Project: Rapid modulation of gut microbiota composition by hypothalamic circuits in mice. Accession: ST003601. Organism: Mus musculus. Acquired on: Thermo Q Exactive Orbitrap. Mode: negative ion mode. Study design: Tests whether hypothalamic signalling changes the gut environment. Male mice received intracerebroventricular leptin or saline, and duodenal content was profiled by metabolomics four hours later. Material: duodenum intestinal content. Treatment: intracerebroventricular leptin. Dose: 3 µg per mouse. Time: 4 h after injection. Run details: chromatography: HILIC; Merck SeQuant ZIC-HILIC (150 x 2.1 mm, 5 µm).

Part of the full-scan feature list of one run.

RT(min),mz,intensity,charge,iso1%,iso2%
5.81,229.0866,3.4e4,-,-,-
5.81,423.2751,2.5e4,-,-,-
5.86,512.2178,1.2e5,-,-,-
5.86,244.9856,2.9e4,-,-,-
5.86,126.0575,2.7e4,-,-,-
5.86,156.0318,2.4e4,-,-,-
5.92,515.2673,7.4e5,-,-,-
5.92,286.0026,6.0e5,-,-,-
5.92,312.9991,4.9e5,-,-,-
5.92,128.0705,2.7e5,-,-,-
5.92,91.0274,1.6e5,-,-,-
5.92,453.3052,5.5e4,-,-,-
5.97,336.1124,1.3e5,-,-,-
6.03,508.2216,3.3e5,-,-,-
6.03,183.0052,1.0e5,-,-,-
6.03,133.0250,9.5e4,-,-,-
6.03,112.9912,5.3e4,-,-,-
6.03,69.0095,3.3e4,-,-,-
6.08,68.9958,8.1e5,-,-,-
6.08,175.0257,6.3e5,-,-,-
6.08,134.8664,5.2e5,-,-,-
6.08,154.9997,5.0e5,-,-,-
6.08,325.0412,4.8e5,-,-,-
6.08,267.0355,4.3e5,-,-,-
6.08,182.9829,3.8e5,-,-,-
6.08,204.0341,3.2e5,-,-,-
6.08,231.9318,2.8e5,-,-,-
6.08,528.2626,2.6e5,1,33,-
6.08,169.0516,2.4e5,-,-,-
6.08,185.0231,2.2e5,-,-,-
6.08,229.0833,2.1e5,-,-,-
6.08,147.0308,1.8e5,-,-,-
6.08,83.0255,1.7e5,-,-,-
6.08,238.0206,1.2e5,-,-,-
6.08,338.1279,1.2e5,-,-,-
6.08,498.2894,1.2e5,-,-,-
6.08,211.0021,1.1e5,-,-,-
6.08,236.0052,1.0e5,-,-,-
6.08,191.0204,8.6e4,-,-,-
6.08,187.0202,8.4e4,-,-,-
6.08,126.0210,8.1e4,-,-,-
6.08,121.0308,7.5e4,-,-,-
6.08,182.0467,7.2e4,-,-,-
6.08,138.8613,6.7e4,-,-,-
6.08,137.0368,5.9e4,-,-,-
6.08,140.0364,4.8e4,-,-,-
6.08,275.0214,4.1e4,-,-,-
6.08,178.0270,4.1e4,-,-,-
6.08,122.0260,3.9e4,-,-,-
6.08,88.0046,3.6e4,-,-,-
6.08,159.0786,3.2e4,-,-,-
6.08,239.0776,2.9e4,-,-,-
6.08,90.9861,2.8e4,-,-,-
6.14,239.0443,5.9e5,-,-,-
6.14,173.0576,5.6e5,-,-,-
6.14,133.0197,3.4e5,-,-,-
6.14,136.8644,2.6e5,-,-,-
6.14,133.0223,2.1e5,-,-,-
6.14,170.9437,2.1e5,-,-,-
6.14,132.9745,1.7e5,-,-,-
6.14,742.5397,1.2e5,1,34,-
6.14,72.9932,1.2e5,-,-,-
6.14,138.0320,9.3e4,-,-,-
6.14,164.0477,6.1e4,-,-,-
6.14,73.9708,5.9e4,-,-,-
6.14,117.0571,4.5e4,-,-,-
6.14,695.4671,4.5e4,-,-,-
6.14,116.9085,4.1e4,-,-,-
6.14,137.0256,4.0e4,-,-,-
6.14,131.0726,4.0e4,-,-,-
6.14,192.0676,3.9e4,-,-,-
6.19,337.0388,7.9e5,1,14,-
6.19,555.2735,7.1e5,1,29,-
6.19,718.3604,6.1e5,-,-,-
6.19,283.0701,2.5e5,-,-,-
6.19,395.0811,1.5e5,-,-,-
6.19,122.9771,4.1e4,-,-,-
6.19,164.0727,3.9e4,-,-,-
6.19,132.9875,2.4e4,-,-,-
6.24,762.3880,8.8e5,1,40,-
6.24,226.0573,3.7e5,-,-,-
6.24,201.0356,3.4e5,-,-,-
6.24,365.1395,7.5e4,-,-,-
6.24,244.0938,7.2e4,-,-,-
6.24,496.2721,5.0e4,-,-,-
6.24,178.0519,4.0e4,-,-,-
6.24,84.9436,3.6e4,-,-,-
6.30,514.3163,5.4e5,-,-,-
6.30,182.9981,1.9e5,-,-,-
6.30,90.9812,1.9e5,-,-,-
6.30,507.2728,1.8e5,-,-,-
6.30,509.2878,1.3e5,-,-,-
6.30,525.2689,7.7e4,-,-,-
6.30,433.2361,7.7e4,-,-,-
6.30,174.0417,2.9e4,-,-,-
6.30,648.3071,2.8e4,-,-,-
6.35,61.9867,3.9e4,-,-,-
6.41,706.3130,2.1e5,1,31,-
6.41,361.1188,1.9e5,-,-,-
6.41,772.5324,1.2e5,-,-,-
6.41,550.2157,1.1e5,-,-,-
6.41,514.5907,5.7e4,-,-,-
6.41,194.1042,4.1e4,-,-,-
6.46,128.5744,4.7e5,-,-,-
6.46,528.2987,4.2e5,-,-,-
6.46,774.5472,4.2e5,1,43,24
6.46,216.0993,2.8e5,-,-,-
6.46,539.1223,2.2e5,-,-,-
6.46,168.9821,1.6e5,-,-,-
6.46,80.9655,1.5e5,-,-,-
6.46,128.8251,1.2e5,-,-,-
6.46,511.3031,1.1e5,-,-,-
6.46,513.9728,9.1e4,-,-,-
6.46,305.0449,4.9e4,-,-,-
6.46,327.2333,4.7e4,-,-,-
6.46,193.0723,4.3e4,-,-,-
6.46,79.9561,4.0e4,-,-,-
6.46,141.0319,2.7e4,-,-,-
6.52,508.2217,7.1e5,1,30,-
6.52,746.5144,6.6e5,1,42,20
6.52,189.0048,6.5e5,-,-,-
6.52,750.5480,4.0e5,1,48,16
6.52,483.2731,3.8e5,-,-,-
6.52,222.0810,3.0e5,-,-,-
6.52,161.0102,2.3e5,-,-,-
6.52,545.2782,1.8e5,-,-,-
6.52,187.1097,2.8e4,-,-,-
6.57,790.5416,5.8e5,1,40,-
6.57,722.5152,4.8e5,1,48,-
6.57,885.5523,4.5e5,1,48,-
6.57,764.5268,3.4e5,1,46,-
6.57,788.5252,1.3e5,-,-,-
6.63,857.5217,3.1e5,1,56,21
6.63,762.5112,3.0e5,1,53,-
6.69,738.5089,6.7e5,1,49,-
6.74,740.5234,3.2e5,-,-,-
6.80,714.5097,7.6e5,1,39,-
6.80,833.5198,3.1e5,1,46,-
6.80,861.5516,1.8e5,1,64,-
6.86,128.5745,8.0e5,-,-,-
6.86,91.0014,6.7e5,-,-,-
6.86,515.3195,3.2e5,-,-,-
6.86,128.8251,2.0e5,-,-,-
6.86,91.9904,1.5e5,-,-,-
6.86,271.1271,1.3e5,-,-,-
6.86,514.6049,1.1e5,-,-,-
6.86,221.0202,5.2e4,-,-,-
6.91,90.9803,1.3e5,-,-,-
6.96,706.3137,2.2e5,-,-,-
6.96,182.9826,2.1e5,-,-,-
6.96,182.9783,1.2e5,-,-,-
6.96,437.2675,7.6e4,-,-,-
6.96,455.0684,6.4e4,-,-,-
6.96,467.3016,5.5e4,-,-,-
6.96,94.0121,3.2e4,-,-,-
7.02,528.2627,1.9e5,1,35,-
7.02,287.0076,8.9e4,-,-,-
7.02,150.9926,4.2e4,-,-,-
7.02,453.2863,3.4e4,-,-,-
7.07,457.0267,4.9e5,-,-,-
7.07,723.4799,3.4e5,2,107,-
7.07,132.8691,3.3e5,-,-,-
7.07,277.1556,3.1e5,-,-,-
7.07,229.0064,2.1e5,-,-,-
7.07,248.0800,1.5e5,2,28,-
7.07,456.1541,1.4e5,-,-,-
7.13,142.9997,8.9e5,-,-,-
7.13,112.9891,5.2e5,-,-,-
7.13,413.0575,5.1e5,-,-,-
7.13,257.0780,4.3e5,-,-,-
7.13,85.0300,4.0e5,-,-,-
7.13,90.9809,2.3e5,-,-,-
7.13,171.0786,2.1e5,-,-,-
7.13,134.8664,1.9e5,-,-,-
7.13,83.0142,1.3e5,-,-,-
7.13,365.0364,1.1e5,-,-,-
7.13,563.2718,1.1e5,-,-,-
7.13,383.0469,1.1e5,-,-,-
7.13,286.1407,8.7e4,-,-,-
7.13,409.2358,8.1e4,-,-,-
7.13,136.8643,7.3e4,-,-,-
7.13,182.9223,3.8e4,-,-,-
7.13,158.0581,3.8e4,-,-,-
7.18,358.0452,8.6e5,-,-,-
7.18,68.9958,6.8e5,-,-,-
7.18,342.2401,5.1e5,1,23,-
7.18,166.9947,2.9e5,-,-,-
7.18,281.0513,2.5e5,-,-,-
7.18,182.9979,2.0e5,-,-,-
7.18,305.0125,2.0e5,-,-,-
7.18,318.9631,1.9e5,-,-,-
7.18,326.0446,1.0e5,-,-,-
7.18,325.2384,4.5e4,-,-,-
7.18,666.1634,3.0e4,-,-,-
7.23,126.9237,5.7e5,-,-,-
7.23,124.9256,5.6e5,-,-,-
7.23,254.9509,5.5e5,-,-,-
7.23,83.0256,1.7e5,-,-,-
7.23,183.0052,9.7e4,-,-,-
7.23,91.0112,9.3e4,-,-,-
7.23,178.9782,6.2e4,-,-,-
7.23,91.0133,5.4e4,-,-,-
7.23,106.0058,3.8e4,-,-,-
7.23,163.0160,3.7e4,-,-,-
7.29,810.5309,6.9e5,1,56,-
7.29,834.5300,3.9e5,-,-,-
7.29,187.0386,3.4e5,-,-,-
7.29,541.2648,2.2e5,-,-,-
7.29,131.0726,8.2e4,-,-,-
7.29,183.0555,4.6e4,-,-,-
7.34,214.0574,1.4e5,-,-,-
7.34,80.9656,1.3e5,-,-,-
7.34,224.1297,5.9e4,-,-,-
7.34,176.0394,5.8e4,-,-,-
7.34,144.9246,5.4e4,-,-,-
7.34,185.0939,3.7e4,-,-,-
7.34,162.0241,3.6e4,-,-,-
7.40,132.9931,5.5e5,-,-,-
7.40,209.0673,4.0e5,-,-,-
7.40,163.0259,3.2e5,-,-,-
7.40,241.9802,2.9e5,-,-,-
7.40,222.0269,2.6e5,-,-,-
7.40,146.0471,2.6e5,-,-,-
7.40,305.0469,2.4e5,-,-,-
7.40,133.0100,2.4e5,-,-,-
7.40,178.0519,1.2e5,-,-,-
7.40,218.1038,9.5e4,-,-,-
7.40,177.0416,7.8e4,-,-,-
7.40,293.1756,6.9e4,-,-,-
7.40,371.2076,5.5e4,-,-,-
7.40,164.0520,4.7e4,-,-,-
7.40,208.0656,3.6e4,-,-,-
7.45,154.9998,7.5e5,1,6,-
7.45,130.0521,6.5e5,-,-,-
7.45,328.2242,5.2e5,-,-,-
7.45,149.0465,4.9e5,-,-,-
7.45,73.0296,3.1e5,-,-,-
7.45,172.0989,3.1e5,-,-,-
7.45,210.0446,2.5e5,-,-,-
7.45,116.0366,2.5e5,-,-,-
7.45,230.9985,2.1e5,-,-,-
7.45,131.0362,2.1e5,-,-,-
7.45,103.0048,2.0e5,-,-,-
7.45,303.2330,2.0e5,-,-,-
7.45,190.0551,1.7e5,-,-,-
7.45,154.0157,1.7e5,-,-,-
7.45,172.0264,1.4e5,-,-,-
7.45,205.0358,1.4e5,-,-,-
7.45,158.0834,1.3e5,-,-,-
7.45,148.0251,1.3e5,-,-,-
7.45,145.0518,1.2e5,-,-,-
7.45,287.0076,1.2e5,-,-,-
7.45,125.0005,1.1e5,-,-,-
7.45,130.0239,9.6e4,-,-,-
7.45,338.9724,9.4e4,-,-,-
7.45,188.0571,8.4e4,-,-,-
7.45,128.0189,7.3e4,-,-,-
7.45,206.0499,7.0e4,-,-,-
7.45,165.0316,6.3e4,-,-,-
7.45,194.0831,6.0e4,-,-,-
7.45,164.0477,5.8e4,-,-,-
7.45,327.2333,5.7e4,-,-,-
7.45,204.0670,5.5e4,-,-,-
7.45,136.0528,4.8e4,-,-,-
7.45,90.9880,4.5e4,-,-,-
7.45,107.9951,3.7e4,-,-,-
7.45,115.0413,3.7e4,-,-,-
7.45,403.3070,3.7e4,-,-,-
7.50,266.0878,9.0e5,-,-,-
7.50,145.0154,7.4e5,1,9,-
7.50,236.0051,7.1e5,-,-,-
7.50,128.9343,6.9e5,-,-,-
7.50,71.0139,5.8e5,-,-,-
7.50,135.9722,5.1e5,-,-,-
7.50,256.0593,4.4e5,-,-,-
7.50,646.3279,3.9e5,-,-,-
7.50,477.1766,2.2e5,-,-,-
7.50,220.0830,2.2e5,-,-,-
7.50,124.9562,1.6e5,-,-,-
7.50,150.0363,1.5e5,-,-,-
7.50,160.0626,1.4e5,-,-,-
7.50,279.2329,1.3e5,-,-,-
7.50,96.0099,1.3e5,-,-,-
7.50,130.9313,1.3e5,-,-,-
7.50,337.0409,1.2e5,-,-,-
7.50,215.9920,1.2e5,-,-,-
7.50,399.2754,1.2e5,-,-,-
7.50,121.0308,1.1e5,-,-,-
7.50,212.0419,9.7e4,-,-,-
7.50,208.9924,9.5e4,-,-,-
7.50,227.0087,8.4e4,-,-,-
7.50,192.0238,7.4e4,-,-,-
7.50,427.2932,7.3e4,-,-,-
7.50,239.0778,6.3e4,-,-,-
7.50,159.0673,6.3e4,-,-,-
7.50,84.9912,6.2e4,-,-,-
7.50,187.9426,5.8e4,-,-,-
7.50,192.0675,5.6e4,-,-,-
7.50,82.9465,5.4e4,-,-,-
7.50,122.0260,5.0e4,-,-,-
7.50,313.2386,4.9e4,-,-,-
7.50,156.0675,4.6e4,-,-,-
7.50,191.9948,4.6e4,-,-,-
7.50,375.2755,4.5e4,-,-,-
7.50,84.9436,4.5e4,-,-,-
7.50,63.5050,3.8e4,-,-,-
7.50,122.0010,3.3e4,-,-,-
7.50,265.1472,3.1e4,-,-,-
7.56,277.0651,8.9e5,1,12,-
7.56,208.9863,3.1e5,-,-,-
7.56,182.9823,2.3e5,-,-,-
7.56,83.0255,1.9e5,-,-,-
7.56,133.0104,1.9e5,-,-,-
7.56,323.0706,1.3e5,-,-,-
7.56,79.9566,1.2e5,-,-,-
7.56,185.0231,1.2e5,-,-,-
7.56,138.0208,7.7e4,-,-,-
7.56,187.0985,7.6e4,-,-,-
7.56,137.0256,7.0e4,-,-,-
7.56,94.0053,6.8e4,-,-,-
7.56,126.9063,6.6e4,-,-,-
7.56,73.9707,5.5e4,-,-,-
7.56,118.9054,5.2e4,-,-,-
7.56,63.9925,4.6e4,-,-,-
7.56,187.1094,4.1e4,-,-,-
7.56,168.9821,4.1e4,-,-,-
7.56,229.9376,3.3e4,-,-,-
7.61,152.0034,8.8e5,-,-,-
7.61,86.0001,6.9e5,-,-,-
7.61,66.0097,2.3e5,-,-,-
7.61,320.9599,1.8e5,-,-,-
7.61,297.0462,1.3e5,-,-,-
7.61,61.9864,1.1e5,-,-,-
7.61,147.0309,1.0e5,-,-,-
7.61,162.9836,8.7e4,-,-,-
7.61,127.0162,8.3e4,-,-,-
7.61,96.9610,8.0e4,-,-,-
7.61,84.0096,5.9e4,-,-,-
7.61,69.0094,5.5e4,-,-,-
7.61,140.0365,4.9e4,-,-,-
7.61,263.0405,4.6e4,-,-,-
7.61,85.0048,4.2e4,-,-,-
7.67,325.0414,8.7e5,1,10,-
7.67,136.8644,4.1e5,-,-,-
7.67,318.9631,3.1e5,-,-,-
7.67,305.0126,2.7e5,-,-,-
7.67,360.1960,2.6e5,-,-,-
7.67,91.0285,2.1e5,-,-,-
7.67,498.2889,2.0e5,-,-,-
7.67,340.2245,1.9e5,-,-,-
7.67,113.9902,1.7e5,-,-,-
7.67,137.0368,1.0e5,-,-,-
7.67,439.2925,7.5e4,-,-,-
7.67,173.0576,7.4e4,-,-,-
7.67,237.0086,6.7e4,-,-,-
7.67,155.8753,6.0e4,-,-,-
7.67,140.0114,5.9e4,-,-,-
7.67,124.0164,5.8e4,-,-,-
7.67,255.0119,4.4e4,-,-,-
7.67,217.0656,3.8e4,-,-,-
7.72,413.2770,4.5e5,-,-,-
7.72,281.0514,4.3e5,-,-,-
7.72,192.0346,3.3e5,-,-,-
7.72,210.9838,2.1e5,-,-,-
7.72,182.9990,2.1e5,-,-,-
7.72,138.8613,1.0e5,-,-,-
7.72,152.9970,9.4e4,-,-,-
7.72,166.0158,7.3e4,-,-,-
7.72,202.1092,7.3e4,-,-,-
7.72,110.0009,4.1e4,-,-,-
7.77,367.0521,6.1e5,-,-,-
7.77,87.0094,5.0e5,-,-,-
7.77,175.0407,3.1e5,-,-,-
7.77,90.9814,2.7e5,-,-,-
7.77,321.0465,2.2e5,-,-,-
7.77,597.3046,2.0e5,-,-,-
7.77,144.9930,1.0e5,-,-,-
7.77,193.0362,9.7e4,-,-,-
7.77,256.9490,8.8e4,-,-,-
7.77,156.0316,8.7e4,-,-,-
7.77,91.9908,8.5e4,-,-,-
7.77,279.0354,7.6e4,-,-,-
7.77,113.0006,7.6e4,-,-,-
7.77,127.0050,7.2e4,-,-,-
7.77,152.9874,6.0e4,-,-,-
7.77,385.2231,5.6e4,-,-,-
7.77,141.0319,5.0e4,-,-,-
7.77,144.0467,5.0e4,-,-,-
7.83,243.0623,7.1e5,-,-,-
7.83,174.0179,5.7e5,-,-,-
7.83,302.9680,5.7e5,-,-,-
7.83,466.2939,5.6e5,1,27,-
7.83,304.9650,3.4e5,-,-,-
7.83,113.0258,2.4e5,-,-,-
7.83,336.9293,2.1e5,-,-,-
7.83,276.0360,1.8e5,-,-,-
7.83,311.0621,1.7e5,-,-,-
7.83,338.9265,1.7e5,-,-,-
7.83,91.0124,1.2e5,-,-,-
7.83,144.0678,1.1e5,-,-,-
